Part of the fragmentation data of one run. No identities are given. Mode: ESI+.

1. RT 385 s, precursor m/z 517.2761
85.029/16 121.076/42 130.049/26 153.064/14 196.071/16 219.073/18 233.094/39 233.111/18 250.117/100 251.119/35 268.129/17 299.953/15 314.205/19 315.128/17 323.100/20 335.769/20 337.162/15 349.099/16 382.105/15 388.077/15 411.155/19 426.192/15 437.044/17 474.985/17 477.237/22 499.085/23 511.670/21 515.173/15

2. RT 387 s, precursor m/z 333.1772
86.093/3 86.108/3 127.086/3 129.066/5 130.043/6 130.051/7 143.061/10 144.070/7 144.121/3 145.076/100 146.080/11 147.077/9 169.074/43 169.085/21 169.097/7 185.069/3 185.113/3 187.087/22 188.108/4 188.916/3 204.114/28 204.145/4 251.913/3 254.041/3 300.054/3 307.168/3 315.079/3 331.227/5

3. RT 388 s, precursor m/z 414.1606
84.043/32 106.063/16 111.026/18 135.022/11 136.062/62 136.079/18 137.045/12 147.029/14 149.039/10 152.055/12 162.043/38 164.051/21 241.129/9 250.052/52 250.097/10 251.078/16 267.055/17 267.080/100 268.069/17 268.089/12 281.100/55 281.133/17 293.093/34 321.083/13 322.096/21 350.114/14 396.140/13 412.197/24

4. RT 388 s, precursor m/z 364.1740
89.040/13 91.054/31 102.091/18 118.088/21 130.050/21 130.066/13 131.060/23 172.076/35 193.039/16 200.077/15 200.998/13 201.090/21 217.095/27 218.082/18 219.120/14 230.971/14 235.103/34 236.113/15 239.051/14 261.073/33 261.121/16 302.128/82 303.086/26 303.135/28 317.123/15 320.142/100 321.148/37 331.137/14

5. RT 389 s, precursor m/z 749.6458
101.076/98 127.088/52 131.116/50 165.099/60 195.073/94 198.093/100 202.119/87 212.103/74 244.136/48 249.097/50 268.071/61 332.986/52 385.155/61 405.173/66 409.143/53 435.164/58 437.076/66 446.221/84 466.205/50 500.536/61 545.677/50 598.187/55 604.262/65 625.728/65 658.810/53 696.174/53 743.925/50 746.859/56

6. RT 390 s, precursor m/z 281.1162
107.950/10 108.050/8 116.962/12 120.080/17 121.031/12 130.062/13 136.065/22 148.981/9 149.024/38 152.105/9 153.957/10 159.088/7 160.988/8 162.041/27 173.066/8 176.981/15 179.000/17 183.037/19 201.046/9 202.054/7 218.993/8 219.058/25 221.044/7 222.130/13 236.111/8 264.148/7 279.092/100 279.127/9

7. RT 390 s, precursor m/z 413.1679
84.042/2 94.026/1 103.054/1 119.035/2 120.065/2 136.061/53 137.057/2 137.067/3 162.041/54 163.045/6 188.068/2 230.058/1 234.125/1 268.102/4 281.063/1 281.100/100 281.144/3 281.148/2 282.103/11 298.740/1 306.827/1 321.068/2 325.067/1 344.954/2 351.132/1 351.159/2 372.105/1 392.744/1

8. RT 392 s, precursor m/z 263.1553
83.048/55 84.961/48 91.053/48 95.050/50 102.052/50 104.054/59 105.936/47 113.963/100 117.070/59 135.945/48 143.001/48 159.968/91 162.966/48 163.966/47 164.089/53 165.981/52 176.984/98 179.013/53 179.089/50 183.081/100 186.986/50 199.082/52 201.065/59 212.070/59 212.083/50 222.026/59 231.016/52 258.110/52

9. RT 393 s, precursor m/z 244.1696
81.045/4 83.052/19 84.052/3 84.063/3 84.078/4 85.028/81 86.033/14 91.063/3 101.063/7 115.004/4 116.976/4 126.054/3 131.976/3 136.930/3 140.076/4 143.030/6 144.098/5 147.088/3 148.960/3 159.960/3 184.091/7 184.123/6 185.080/100 186.084/8 186.096/7 201.980/4 208.076/3 227.112/4

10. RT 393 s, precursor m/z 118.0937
84.985/100 88.040/58

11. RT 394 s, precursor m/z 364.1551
87.066/9 95.064/9 110.087/13 113.014/14 118.066/9 130.021/8 137.016/8 142.017/12 175.056/8 179.064/8 183.081/8 184.077/8 185.135/8 201.061/9 201.086/32 201.093/36 261.064/27 261.091/10 262.104/9 275.984/8 285.068/11 288.079/9 302.131/39 303.119/9 315.021/11 320.142/100 321.139/15 322.149/8

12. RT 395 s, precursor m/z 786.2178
120.082/5 133.065/5 136.063/58 165.063/5 230.007/5 250.091/14 250.119/13 294.136/5 296.119/6 325.995/5 341.125/6 348.069/100 348.098/20 348.124/6 349.069/5 350.070/7 359.131/7 360.134/9 439.044/5 439.100/68 440.088/7 463.696/6 491.189/5 495.476/5 592.264/5 652.781/5 725.221/5 766.350/6
